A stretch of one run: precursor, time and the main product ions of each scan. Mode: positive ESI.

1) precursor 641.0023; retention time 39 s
mass/charge: 311.0573; 317.9866; 339.0731; 347.0018; 360.9936; 374.0239; 382.2727; 410.1233; 490.9041; 596.8099; 602.0214; 622.0256; 637.9828; 641.0085
Abund: 51; 62; 56; 53; 53; 56; 60; 76; 56; 56; 80; 96; 76; 100

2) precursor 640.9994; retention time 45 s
mass/charge: 365.2769; 387.4714; 401.0365; 419.4930; 477.0033; 498.3835; 535.9718; 537.0529; 542.0061; 549.6032; 583.9044; 602.0244; 637.9416; 640.9984
Abund: 26; 33; 29; 31; 42; 35; 27; 30; 35; 35; 27; 86; 28; 100

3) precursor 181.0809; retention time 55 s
mass/charge: 97.0273; 111.9616; 121.0661; 139.0488; 141.9703; 159.9653; 181.0823
Abund: 6; 9; 10; 9; 8; 29; 100

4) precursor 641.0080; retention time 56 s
mass/charge: 187.9657; 232.9203; 237.0332; 252.9622; 310.9308; 323.0146; 325.9469; 379.0609; 383.0190; 423.9060; 451.0247; 460.9995; 602.0239; 604.0233
Abund: 29; 31; 47; 35; 43; 35; 35; 28; 33; 32; 28; 50; 100; 35

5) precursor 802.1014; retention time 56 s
mass/charge: 98.9704; 181.0822; 183.0679; 183.0992; 295.0657; 306.0493; 356.9565; 375.0400; 554.8983; 598.9430; 644.0171; 659.9778; 705.9752; 746.6072
Abund: 6; 61; 11; 100; 6; 6; 6; 8; 7; 9; 9; 8; 9; 6

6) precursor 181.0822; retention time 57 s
mass/charge: 106.9446; 116.0471; 121.0277; 123.0388; 131.9722; 141.9568; 150.0448; 152.9595; 158.9746; 159.9687; 165.0863; 181.0827
Abund: 10; 9; 5; 8; 10; 19; 8; 9; 5; 24; 6; 100

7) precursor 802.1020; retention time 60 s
mass/charge: 181.0825; 182.0965; 183.0982; 184.1063; 200.0313; 459.5128; 461.5480; 478.8036; 487.5125; 559.0960; 567.9001; 582.0257; 591.1715; 644.0041
Abund: 100; 19; 53; 16; 10; 10; 11; 10; 11; 10; 10; 11; 10; 27

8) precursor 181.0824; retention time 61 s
mass/charge: 88.9382; 102.9816; 135.0764; 139.0494; 139.9669; 157.9757; 158.9715; 171.0515; 181.0836
Abund: 5; 10; 5; 8; 5; 5; 6; 9; 100

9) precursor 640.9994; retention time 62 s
mass/charge: 266.9759; 355.1264; 388.9936; 400.9241; 412.9368; 461.4473; 489.5980; 502.5107; 517.9004; 519.9963; 534.8805; 561.0118; 588.9504; 641.0026
Abund: 11; 17; 15; 16; 12; 14; 12; 14; 16; 11; 13; 15; 13; 100

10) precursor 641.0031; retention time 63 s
mass/charge: 270.9859; 290.9374; 336.3137; 394.8160; 436.9210; 476.3661; 481.8720; 486.8342; 498.0777; 507.9301; 541.9937; 582.0286; 602.0350; 640.9991
Abund: 24; 16; 17; 17; 15; 13; 23; 14; 20; 15; 15; 28; 41; 100

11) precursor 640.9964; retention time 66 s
mass/charge: 227.9678; 247.9306; 257.0331; 356.9810; 373.9512; 396.9449; 427.0173; 490.3844; 503.8358; 519.9979; 521.9980; 538.2538; 574.9073; 602.0317
Abund: 35; 35; 34; 35; 38; 41; 35; 40; 59; 37; 35; 53; 38; 100

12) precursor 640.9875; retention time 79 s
mass/charge: 122.9861; 261.0629; 319.0439; 326.0613; 429.0284; 481.9981; 488.7756; 506.3794; 528.1987; 566.8491; 580.8450; 582.0131; 595.4343; 635.4323
Abund: 67; 85; 70; 76; 85; 82; 94; 82; 73; 100; 73; 94; 79; 79

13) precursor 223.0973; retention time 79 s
mass/charge: 95.0508; 141.9633; 155.0268; 159.9704; 169.0805; 177.0177; 178.9877; 182.0902; 195.0119; 207.1455; 210.0295; 214.9464; 220.9886
Abund: 47; 56; 59; 74; 71; 50; 68; 74; 74; 100; 71; 68; 65

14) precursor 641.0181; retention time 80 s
mass/charge: 267.9526; 271.1077; 277.0659; 468.5659; 497.4480; 498.9989; 521.8045; 524.9978; 531.3182; 570.5255; 582.0065; 595.0078; 602.0299; 602.0755
Abund: 77; 77; 48; 69; 54; 65; 67; 65; 65; 52; 50; 60; 100; 58

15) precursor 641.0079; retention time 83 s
mass/charge: 116.0533; 165.9446; 263.9679; 327.9977; 329.9306; 361.0950; 372.9138; 421.0341; 447.1028; 478.0128; 479.0460; 504.9937; 602.0154; 641.0030
Abund: 16; 17; 16; 16; 16; 19; 16; 16; 15; 19; 16; 15; 30; 100

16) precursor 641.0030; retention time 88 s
mass/charge: 201.0353; 270.9002; 286.8832; 337.1012; 342.8958; 455.9953; 483.1684; 525.5397; 538.0119; 582.0191; 597.9531; 602.0137; 639.4045; 641.0029
Abund: 13; 13; 17; 14; 14; 23; 13; 17; 15; 18; 16; 39; 14; 100

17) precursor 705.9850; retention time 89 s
mass/charge: 341.1140; 376.1369; 393.9854; 459.9844; 498.9523; 540.0192; 549.7935; 553.0002; 602.0252; 643.8481; 644.0067; 644.0780; 645.0200; 705.9785
Abund: 7; 8; 6; 7; 10; 15; 8; 6; 18; 8; 100; 13; 7; 20

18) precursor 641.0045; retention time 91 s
mass/charge: 112.9193; 220.9820; 248.9797; 309.9539; 330.9579; 369.8197; 460.8759; 469.4189; 519.0060; 526.4679; 544.0117; 561.9983; 602.0282; 603.0339
Abund: 25; 49; 24; 42; 27; 37; 28; 26; 26; 37; 26; 29; 100; 24

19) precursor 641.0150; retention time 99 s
mass/charge: 201.0681; 243.0106; 252.9273; 262.8751; 332.0051; 372.9728; 405.0294; 424.9471; 472.1525; 479.4590; 494.5287; 540.0195; 602.0198; 641.0071
Abund: 30; 26; 24; 30; 31; 33; 24; 27; 24; 26; 33; 30; 100; 85

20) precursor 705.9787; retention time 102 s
mass/charge: 84.0647; 233.9286; 278.9678; 332.9540; 361.1547; 424.8576; 434.9825; 437.0414; 476.0109; 602.0255; 640.9790; 644.0098; 644.0729; 645.0171
Abund: 8; 6; 6; 8; 8; 11; 7; 8; 8; 9; 7; 100; 21; 23

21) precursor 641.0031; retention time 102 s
mass/charge: 137.0615; 185.0757; 202.9522; 329.1225; 330.7361; 441.0202; 441.4023; 461.8831; 506.0901; 516.9797; 549.4548; 583.0105; 602.0218; 641.0030
Abund: 18; 13; 15; 17; 19; 11; 12; 13; 13; 14; 16; 13; 69; 100

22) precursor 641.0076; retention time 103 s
mass/charge: 155.9956; 235.1257; 236.9943; 248.9783; 287.0629; 290.9323; 295.1031; 319.8999; 461.9623; 582.0107; 599.9598; 602.0333; 622.0511; 641.0024
Abund: 40; 60; 30; 38; 36; 34; 31; 42; 36; 31; 39; 99; 34; 100

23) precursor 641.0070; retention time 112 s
mass/charge: 158.9947; 206.9720; 232.9929; 298.9537; 313.0544; 324.0720; 358.0081; 371.8838; 553.1166; 582.0112; 602.0216; 622.0305; 623.0370; 641.0032
Abund: 13; 22; 16; 14; 16; 16; 14; 12; 15; 19; 22; 15; 24; 100

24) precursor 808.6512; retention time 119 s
mass/charge: 185.0815; 207.0705; 241.0399; 259.0672; 260.0688; 269.0397; 295.0445; 351.1032; 415.9144; 498.1470; 498.6508; 499.1444; 517.1273; 623.0323
Abund: 19; 12; 11; 11; 12; 10; 14; 15; 15; 100; 45; 10; 10; 12

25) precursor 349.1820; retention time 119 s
mass/charge: 105.0754; 125.0585; 143.0067; 153.0529; 154.0629; 170.0566; 173.9866; 185.0802; 186.0899; 221.0733; 312.9923; 314.0328; 322.0576; 349.1837
Abund: 3; 6; 3; 9; 5; 4; 2; 48; 6; 2; 2; 3; 3; 100

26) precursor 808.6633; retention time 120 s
mass/charge: 153.0517; 185.0799; 259.2417; 268.0695; 357.0526; 385.1003; 498.1483; 498.6546; 499.1620; 500.1638; 517.1215; 518.1246; 535.0905; 643.9938
Abund: 20; 18; 12; 24; 9; 9; 100; 20; 11; 10; 14; 11; 9; 14

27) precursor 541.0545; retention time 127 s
mass/charge: 156.0136; 157.0146; 181.0421; 251.1256; 267.1550; 270.9883; 271.0323; 272.0276; 273.0262; 279.0894; 344.9956; 348.0917; 378.0205; 468.9151
Abund: 27; 13; 13; 9; 16; 9; 100; 9; 9; 15; 12; 9; 9; 10

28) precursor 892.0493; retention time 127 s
mass/charge: 156.0108; 271.0263; 272.0327; 315.1117; 409.1881; 475.9890; 540.0062; 558.0131; 593.6893; 622.0287; 623.0287; 624.0317; 722.7271; 793.4042
Abund: 5; 37; 7; 4; 5; 7; 5; 11; 4; 100; 14; 4; 4; 4

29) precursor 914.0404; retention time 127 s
mass/charge: 271.0098; 292.9738; 293.0154; 294.0137; 295.0114; 337.1653; 368.9328; 376.9291; 418.1489; 622.0828; 644.0096; 753.4355; 770.0037; 878.0615
Abund: 8; 8; 100; 29; 16; 7; 8; 9; 7; 8; 29; 8; 8; 8

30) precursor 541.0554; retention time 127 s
mass/charge: 108.0452; 156.0094; 229.0734; 271.0336; 271.1626; 272.0311; 273.0333; 334.0575; 365.0135; 375.9516; 435.9493; 448.0243; 454.0694; 505.1919
Abund: 8; 53; 10; 100; 7; 15; 14; 7; 8; 9; 8; 13; 7; 9

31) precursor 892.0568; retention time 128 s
mass/charge: 156.0108; 158.0056; 271.0302; 272.0310; 273.0320; 413.9776; 454.9681; 540.0093; 622.0288; 623.0272; 624.0253
Abund: 13; 3; 34; 6; 8; 3; 3; 8; 100; 11; 4

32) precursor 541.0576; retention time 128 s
mass/charge: 156.0091; 156.9537; 157.0047; 267.1579; 270.9811; 271.0322; 272.0290; 273.0209; 290.0030; 370.0104; 466.2444; 468.0730; 498.4927; 539.1533
Abund: 42; 4; 4; 5; 4; 100; 18; 7; 4; 4; 5; 4; 4; 4

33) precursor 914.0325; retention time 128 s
mass/charge: 279.1227; 293.0147; 294.0130; 295.0110; 311.0262; 321.8174; 411.1904; 466.0242; 583.2599; 596.2774; 599.6208; 614.9624; 642.9102; 644.0135
Abund: 7; 100; 8; 11; 6; 7; 6; 7; 6; 6; 7; 7; 7; 21

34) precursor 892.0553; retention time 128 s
mass/charge: 156.0103; 254.9225; 271.0313; 272.0300; 273.0349; 393.9669; 413.9758; 477.9984; 540.0102; 622.0275; 623.0297
Abund: 14; 3; 36; 8; 5; 3; 4; 3; 6; 100; 14

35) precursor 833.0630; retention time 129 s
mass/charge: 285.9982; 293.0125; 294.0162; 295.0068; 334.0391; 362.7816; 388.0470; 435.9786; 494.5238; 517.1110; 534.0086; 562.6927; 563.0466; 662.5021
Abund: 9; 100; 22; 21; 12; 9; 12; 9; 9; 8; 11; 11; 36; 9

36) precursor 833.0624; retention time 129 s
mass/charge: 209.0792; 210.1166; 211.0923; 271.0288; 293.0133; 294.0170; 295.0107; 311.0190; 360.0596; 551.0121; 563.0389; 565.0405; 565.1116; 727.9830
Abund: 9; 7; 6; 8; 100; 18; 31; 10; 6; 9; 16; 7; 6; 6

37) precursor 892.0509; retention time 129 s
mass/charge: 156.0098; 271.0316; 272.0294; 273.0295; 331.9531; 475.9963; 477.9891; 558.0172; 622.0293; 623.0310; 624.0167
Abund: 20; 36; 3; 4; 3; 4; 5; 6; 100; 12; 4

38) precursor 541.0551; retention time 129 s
mass/charge: 116.0292; 156.0104; 157.0120; 269.1297; 271.0331; 272.0355; 273.0314; 274.0313; 345.0023; 347.9856; 362.1694; 417.1404; 447.0344; 476.0639
Abund: 6; 100; 5; 5; 84; 17; 11; 8; 11; 6; 5; 6; 5; 6

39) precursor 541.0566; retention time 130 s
mass/charge: 80.0490; 156.0103; 187.9015; 219.0753; 234.0535; 247.0735; 271.0320; 272.0336; 273.0333; 323.1183; 363.0131; 368.2906; 379.2209; 521.2065
Abund: 4; 51; 3; 4; 3; 3; 100; 13; 9; 4; 5; 5; 4; 4

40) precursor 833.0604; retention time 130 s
mass/charge: 181.0385; 293.0141; 294.0108; 295.0070; 311.0248; 345.0028; 563.0184; 565.0413; 571.4461; 597.0067; 622.5610; 644.0107; 664.5782; 665.4498
Abund: 4; 100; 13; 11; 7; 4; 8; 4; 4; 4; 4; 5; 4; 4

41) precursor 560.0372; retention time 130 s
mass/charge: 95.0719; 133.0163; 140.0091; 156.0087; 247.9311; 271.0258; 278.0145; 293.0135; 294.0179; 295.0023; 344.9947; 430.0663; 501.1070; 557.1907
Abund: 7; 9; 7; 17; 7; 17; 8; 100; 8; 9; 7; 9; 10; 7

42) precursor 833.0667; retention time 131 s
mass/charge: 211.0985; 219.1316; 270.1521; 293.0115; 293.9576; 294.0139; 563.0323; 564.0433; 565.0354; 565.1153; 567.1120; 614.9755; 817.1280; 829.0547
Abund: 6; 4; 4; 100; 4; 17; 18; 12; 4; 6; 4; 4; 4; 4

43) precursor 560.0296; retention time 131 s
mass/charge: 229.1352; 253.9978; 272.0947; 290.0007; 293.0121; 294.0198; 295.0067; 311.0251; 317.2045; 363.0084; 389.0439; 401.0299; 484.1125; 485.0863
Abund: 9; 8; 6; 6; 100; 7; 6; 10; 8; 19; 8; 10; 7; 6

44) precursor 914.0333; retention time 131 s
mass/charge: 292.9778; 293.0137; 294.0158; 294.0570; 313.0060; 390.0504; 419.9936; 420.9369; 644.0061; 644.0531; 653.0197; 719.0015; 720.6696; 888.5382
Abund: 11; 100; 14; 6; 6; 6; 6; 6; 12; 6; 6; 5; 6; 6

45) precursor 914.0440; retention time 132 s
mass/charge: 266.9818; 293.0143; 294.0142; 295.0123; 311.0196; 457.4396; 462.4835; 551.9584; 589.6104; 597.1455; 644.0137; 646.8646; 704.6489; 758.4396
Abund: 8; 100; 31; 13; 9; 11; 8; 9; 9; 8; 19; 8; 8; 7

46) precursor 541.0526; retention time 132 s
mass/charge: 116.0266; 156.0112; 183.0307; 263.0861; 271.0317; 272.0347; 273.0247; 281.1306; 363.0234; 414.0522; 415.9637; 512.9700; 526.5371; 530.9692
Abund: 10; 28; 5; 6; 100; 6; 17; 6; 7; 5; 5; 6; 7; 5

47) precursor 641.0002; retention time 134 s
mass/charge: 254.9220; 274.9291; 308.6758; 353.1188; 373.9302; 463.0454; 466.9529; 473.4226; 475.0723; 518.0093; 543.6810; 602.0192; 622.0486; 640.9965
Abund: 57; 33; 29; 28; 27; 33; 28; 31; 29; 29; 29; 63; 27; 100

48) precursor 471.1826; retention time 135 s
mass/charge: 185.0151; 185.0672; 231.0911; 232.0786; 234.0866; 243.0958; 354.1032; 362.1211; 369.1056; 370.9185; 385.1834; 403.0609; 469.1703; 471.1858
Abund: 7; 5; 6; 6; 10; 6; 5; 5; 6; 5; 5; 6; 27; 100

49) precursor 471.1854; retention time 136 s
mass/charge: 177.0506; 185.0425; 235.0915; 267.9562; 281.0913; 309.1277; 330.0103; 348.0704; 359.0770; 375.1409; 425.2140; 469.1609; 469.2514; 471.1845
Abund: 4; 8; 5; 6; 4; 4; 9; 4; 4; 4; 4; 19; 5; 100

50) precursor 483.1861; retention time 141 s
mass/charge: 137.0567; 204.0193; 213.0418; 250.0861; 300.9434; 311.0723; 337.1147; 339.1117; 339.1348; 350.1371; 351.1311; 396.1870; 429.7845; 483.1815
Abund: 17; 8; 10; 19; 6; 7; 9; 6; 6; 13; 12; 8; 6; 100

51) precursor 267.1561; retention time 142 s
mass/charge: 136.9300; 160.0850; 160.9124; 161.1268; 174.0590; 188.1124; 207.0582; 227.0110; 249.1422; 265.1128; 267.1529
Abund: 11; 5; 4; 4; 6; 5; 5; 4; 11; 4; 100

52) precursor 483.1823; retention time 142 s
mass/charge: 98.9707; 118.9977; 184.0340; 256.0396; 301.0232; 316.1222; 353.1565; 371.0912; 415.6953; 434.1075; 437.9825; 463.0944; 481.2416; 483.1864
Abund: 5; 4; 4; 6; 5; 6; 4; 4; 6; 4; 4; 3; 3; 100

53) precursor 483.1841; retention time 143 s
mass/charge: 176.9104; 187.0734; 193.0495; 223.1408; 278.0561; 282.0968; 314.1279; 362.0338; 387.1158; 423.7930; 440.9776; 468.0993; 480.1765; 483.1862
Abund: 7; 7; 10; 8; 11; 11; 7; 9; 8; 11; 10; 7; 15; 100

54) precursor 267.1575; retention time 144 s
mass/charge: 85.0291; 109.1049; 151.0741; 165.0781; 175.0259; 181.0843; 185.0271; 207.0304; 207.0854; 209.1008; 216.1364; 216.9603; 250.0632; 267.1584
Abund: 8; 7; 6; 9; 7; 8; 8; 6; 7; 6; 7; 7; 10; 100

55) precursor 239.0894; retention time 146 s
mass/charge: 95.0841; 133.0837; 137.0253; 164.0329; 169.0372; 209.1099; 222.1532; 226.1475; 239.0862
Abund: 5; 8; 7; 5; 5; 7; 7; 6; 100

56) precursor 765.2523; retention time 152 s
mass/charge: 219.0939; 391.1181; 398.1106; 442.0819; 526.5721; 543.1351; 547.1779; 596.1037; 603.2074; 611.1862; 630.5353; 666.6125; 743.1528; 765.2593
Abund: 9; 11; 7; 9; 9; 8; 7; 8; 17; 8; 10; 7; 7; 100

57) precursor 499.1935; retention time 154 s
mass/charge: 86.9707; 127.0379; 143.1109; 153.0173; 177.0052; 262.0942; 337.9726; 349.0860; 375.1187; 393.1508; 415.6602; 435.1370; 497.2041; 499.1969
Abund: 5; 4; 4; 15; 4; 5; 4; 4; 8; 4; 7; 4; 5; 100

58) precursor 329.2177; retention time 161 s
mass/charge: 151.0401; 153.1042; 155.1081; 175.1210; 197.0550; 208.0827; 211.0185; 211.1676; 227.1056; 253.1199; 287.1276; 302.0978; 319.0939; 329.2156
Abund: 6; 9; 13; 16; 5; 7; 6; 7; 10; 6; 8; 7; 6; 100

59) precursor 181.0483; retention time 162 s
mass/charge: 85.0273; 93.0326; 95.9728; 97.9705; 97.9917; 104.0297; 132.9406; 138.0312; 148.9787; 159.9695; 165.0518; 170.0209; 171.1867; 181.0499
Abund: 13; 6; 7; 6; 6; 9; 8; 5; 6; 20; 7; 5; 7; 100

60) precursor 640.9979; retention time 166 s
mass/charge: 153.0647; 197.0935; 205.0080; 229.0708; 332.9987; 402.0896; 490.6647; 537.1209; 538.0034; 561.9895; 572.1467; 600.0853; 602.0192; 641.0032
Abund: 20; 21; 20; 20; 30; 20; 41; 40; 24; 20; 37; 22; 71; 100

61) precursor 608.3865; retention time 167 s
mass/charge: 89.0577; 151.0391; 221.0215; 266.0537; 323.1060; 341.1133; 343.1157; 444.1485; 451.1128; 548.2277; 591.3661; 592.3521; 605.2276; 608.3796
Abund: 90; 40; 31; 38; 30; 32; 38; 31; 38; 39; 34; 64; 40; 100

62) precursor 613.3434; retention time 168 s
mass/charge: 192.0379; 232.8851; 273.0528; 285.9514; 369.0724; 407.0170; 471.1586; 487.2594; 490.1297; 510.4650; 544.2063; 564.1888; 595.2662; 613.3454
Abund: 5; 7; 7; 7; 6; 6; 6; 5; 5; 5; 16; 6; 6; 100

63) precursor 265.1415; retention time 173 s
mass/charge: 101.0592; 165.0054; 194.0881; 202.0164; 210.0565; 214.9762; 223.1116; 257.1402; 261.0234; 265.1384
Abund: 6; 5; 7; 5; 6; 5; 15; 5; 5; 100

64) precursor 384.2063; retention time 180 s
mass/charge: 85.0279; 89.0584; 133.0849; 191.1076; 205.1042; 205.1306; 223.0540; 228.0542; 299.1444; 332.1040; 348.0233; 352.0222; 375.9536; 384.2037
Abund: 9; 9; 7; 11; 16; 10; 9; 9; 12; 8; 9; 8; 8; 100

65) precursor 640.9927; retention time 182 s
mass/charge: 142.9784; 144.0917; 191.9588; 201.0892; 269.9276; 424.8824; 442.4952; 497.1202; 520.4709; 561.5635; 601.9932; 602.0300; 603.0227; 640.9987
Abund: 25; 22; 30; 24; 23; 22; 26; 30; 28; 32; 48; 70; 46; 100

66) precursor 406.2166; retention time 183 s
mass/charge: 119.0884; 120.0765; 133.0960; 168.0016; 207.0666; 250.9283; 261.0445; 280.8895; 306.7854; 339.0862; 366.9810; 379.0240; 404.2088; 406.2166
Abund: 3; 2; 2; 2; 2; 2; 3; 2; 2; 2; 2; 2; 3; 100

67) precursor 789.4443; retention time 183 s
mass/charge: 184.0772; 281.1118; 321.0063; 329.9523; 360.0177; 464.9398; 465.8761; 469.0699; 487.9945; 500.2027; 602.0055; 606.0315; 685.3086; 789.4476
Abund: 8; 8; 13; 8; 8; 8; 8; 8; 10; 8; 9; 9; 8; 100

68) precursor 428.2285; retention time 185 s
mass/charge: 89.0586; 156.1166; 210.1172; 232.0667; 239.0903; 262.0164; 279.0897; 306.9993; 347.1576; 352.8915; 391.2066; 425.7241; 425.8786; 428.2297
Abund: 12; 6; 12; 12; 5; 6; 6; 6; 5; 6; 11; 19; 6; 100

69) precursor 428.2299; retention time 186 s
mass/charge: 98.9877; 133.0899; 185.0974; 207.0746; 221.1239; 253.0393; 304.0312; 323.9651; 360.0221; 383.2135; 425.4712; 426.1795; 426.2488; 428.2337
Abund: 4; 4; 4; 4; 6; 4; 4; 4; 4; 5; 4; 5; 6; 100

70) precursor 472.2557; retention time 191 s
mass/charge: 103.0360; 177.1130; 210.1124; 304.1906; 327.0078; 327.3215; 331.6592; 453.2711; 461.7605; 462.7716; 469.2432; 469.2733; 469.7434; 472.2559
Abund: 4; 4; 7; 4; 3; 3; 3; 4; 7; 3; 8; 8; 9; 100

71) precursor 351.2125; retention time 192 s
mass/charge: 193.1929; 217.1664; 229.0042; 235.0917; 245.9318; 254.9985; 288.9859; 294.9586; 308.0450; 328.7362; 332.9577; 334.2058; 349.1903; 351.2147
Abund: 7; 8; 6; 10; 8; 8; 8; 8; 9; 9; 8; 7; 12; 100

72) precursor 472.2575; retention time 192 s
mass/charge: 133.0929; 149.0408; 233.1344; 254.1434; 268.1392; 285.1371; 357.9766; 370.9697; 402.1311; 411.1484; 469.1893; 469.2625; 469.7531; 472.2570
Abund: 3; 3; 4; 3; 3; 3; 4; 4; 3; 6; 3; 6; 6; 100

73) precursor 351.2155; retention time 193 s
mass/charge: 128.0599; 152.0163; 207.1142; 217.0025; 249.0704; 267.1177; 283.1475; 289.0736; 311.1394; 314.7271; 315.1919; 339.0058; 345.0750; 351.2110
Abund: 9; 10; 7; 7; 8; 9; 7; 7; 7; 8; 7; 8; 9; 100

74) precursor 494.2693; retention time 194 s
mass/charge: 124.0795; 128.9787; 171.0035; 177.1186; 210.1214; 216.9422; 227.0492; 246.0902; 279.1118; 464.3734; 482.8870; 483.2731; 491.2573; 494.2691
Abund: 4; 5; 6; 4; 4; 4; 5; 4; 4; 4; 4; 8; 14; 100

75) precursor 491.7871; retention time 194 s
mass/charge: 89.0644; 133.0267; 142.0154; 144.0753; 152.9813; 166.0836; 169.0818; 176.0298; 217.0542; 220.9902; 254.1553; 284.1380; 368.0704; 490.0680
Abund: 37; 46; 45; 39; 45; 100; 37; 46; 37; 37; 54; 37; 37; 58

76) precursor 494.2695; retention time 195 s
mass/charge: 89.0570; 177.1122; 184.0759; 199.1213; 210.1206; 223.0383; 232.1300; 254.1359; 346.9358; 431.2427; 491.2710; 491.7558; 492.2755; 494.2704
Abund: 4; 5; 4; 3; 5; 4; 6; 5; 4; 4; 17; 7; 7; 100

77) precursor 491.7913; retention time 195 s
mass/charge: 134.0925; 144.0777; 170.9945; 212.9147; 248.0907; 290.0647; 308.0420; 373.2170; 403.0438; 438.9748; 453.4926; 483.2852; 483.7828; 484.2682
Abund: 74; 69; 71; 69; 69; 83; 83; 69; 76; 62; 62; 100; 74; 93

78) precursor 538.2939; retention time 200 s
mass/charge: 89.0583; 184.0745; 188.1032; 190.0474; 209.0974; 232.1281; 268.0719; 442.3034; 493.1039; 500.3418; 535.2976; 535.7888; 536.2906; 538.2954
Abund: 21; 9; 15; 7; 6; 9; 6; 6; 6; 6; 22; 6; 18; 100

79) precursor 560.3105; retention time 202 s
mass/charge: 173.1186; 177.0841; 198.0530; 263.9832; 269.1892; 291.0540; 300.0498; 320.9416; 434.0470; 492.1316; 499.6025; 557.2621; 557.3039; 560.3138
Abund: 6; 5; 6; 6; 6; 6; 5; 6; 5; 5; 5; 6; 9; 100

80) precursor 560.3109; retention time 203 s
mass/charge: 133.1037; 184.0716; 348.9140; 400.1433; 409.1962; 433.2557; 466.9461; 497.2254; 511.0468; 526.1879; 549.3063; 557.3121; 557.8663; 560.3090
Abund: 8; 6; 6; 8; 6; 6; 7; 6; 13; 7; 6; 9; 10; 100

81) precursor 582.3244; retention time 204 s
mass/charge: 119.0842; 184.0707; 231.9870; 239.0255; 243.0271; 246.0957; 249.9639; 429.9929; 478.0710; 558.0226; 571.3317; 579.3143; 580.3348; 582.3196
Abund: 10; 20; 7; 7; 8; 7; 10; 9; 8; 14; 13; 22; 13; 100

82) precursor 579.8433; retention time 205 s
mass/charge: 133.0879; 201.1265; 203.0441; 212.9147; 247.1347; 263.1633; 323.1018; 345.0664; 352.0958; 394.0719; 425.1164; 483.4614; 515.2114; 577.3174
Abund: 100; 48; 57; 52; 77; 57; 50; 50; 95; 73; 64; 64; 57; 66

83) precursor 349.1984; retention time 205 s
mass/charge: 124.0452; 170.9986; 227.0562; 243.0579; 249.0664; 249.9518; 272.9212; 276.0847; 321.1133; 325.2108; 347.1861; 349.1946
Abund: 6; 6; 7; 6; 6; 8; 6; 5; 6; 5; 7; 100

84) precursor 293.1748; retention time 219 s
mass/charge: 85.0318; 96.0895; 123.0793; 155.1116; 184.0949; 196.9380; 200.1056; 209.1164; 235.9789; 239.1268; 247.1640; 253.0796; 274.0867; 293.1713
Abund: 7; 14; 11; 7; 9; 8; 8; 12; 7; 7; 14; 7; 9; 100

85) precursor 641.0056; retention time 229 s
mass/charge: 270.9137; 283.9796; 324.1422; 357.1658; 402.1087; 462.0709; 469.1567; 479.0074; 491.1085; 511.3028; 519.0958; 603.0295; 622.0241; 641.0031
Abund: 10; 10; 10; 10; 12; 12; 10; 12; 10; 11; 12; 12; 10; 100

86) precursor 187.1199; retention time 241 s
mass/charge: 75.0262; 79.0285; 100.9907; 105.9338; 131.9749; 150.0880; 163.1090; 163.9390; 163.9580; 168.9965; 177.0910; 181.0135; 181.9489; 187.1176
Abund: 7; 9; 8; 5; 6; 8; 7; 10; 10; 5; 10; 10; 17; 100

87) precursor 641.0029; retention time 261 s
mass/charge: 133.1107; 349.0599; 365.0109; 404.0455; 511.4421; 521.2593; 536.6209; 580.0440; 602.0203; 610.0836; 622.0031; 637.4044; 638.8638; 640.9996
Abund: 28; 25; 26; 32; 26; 32; 26; 26; 69; 29; 31; 49; 34; 100

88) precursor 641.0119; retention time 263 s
mass/charge: 311.1814; 349.0613; 384.0836; 401.1370; 406.4655; 408.2078; 474.9977; 496.4186; 516.0845; 528.9980; 573.1204; 602.0232; 636.0562; 638.3708
Abund: 55; 100; 61; 67; 57; 65; 55; 55; 61; 57; 57; 94; 69; 82

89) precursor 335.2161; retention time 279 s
mass/charge: 118.0797; 133.0977; 151.0938; 185.0468; 228.0102; 235.0845; 259.1223; 272.9836; 283.0335; 301.1910; 314.1980; 331.2155; 333.1651; 335.2184
Abund: 6; 7; 6; 6; 9; 6; 10; 6; 6; 8; 9; 7; 18; 100

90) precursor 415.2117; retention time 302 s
mass/charge: 91.0521; 107.0739; 107.0953; 119.0841; 120.0802; 133.0677; 135.0735; 147.0652; 203.1084; 226.9429; 268.1052; 291.9408; 374.7767; 415.2124
Abund: 9; 12; 10; 100; 16; 17; 20; 17; 9; 10; 9; 9; 9; 26

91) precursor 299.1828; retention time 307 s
mass/charge: 97.0984; 136.0053; 163.0733; 164.9898; 166.9110; 206.1021; 252.0976; 263.0000; 277.0193; 281.2085; 283.1265; 283.9818; 297.2350; 299.1839
Abund: 10; 10; 8; 7; 8; 6; 7; 8; 9; 7; 7; 9; 12; 100
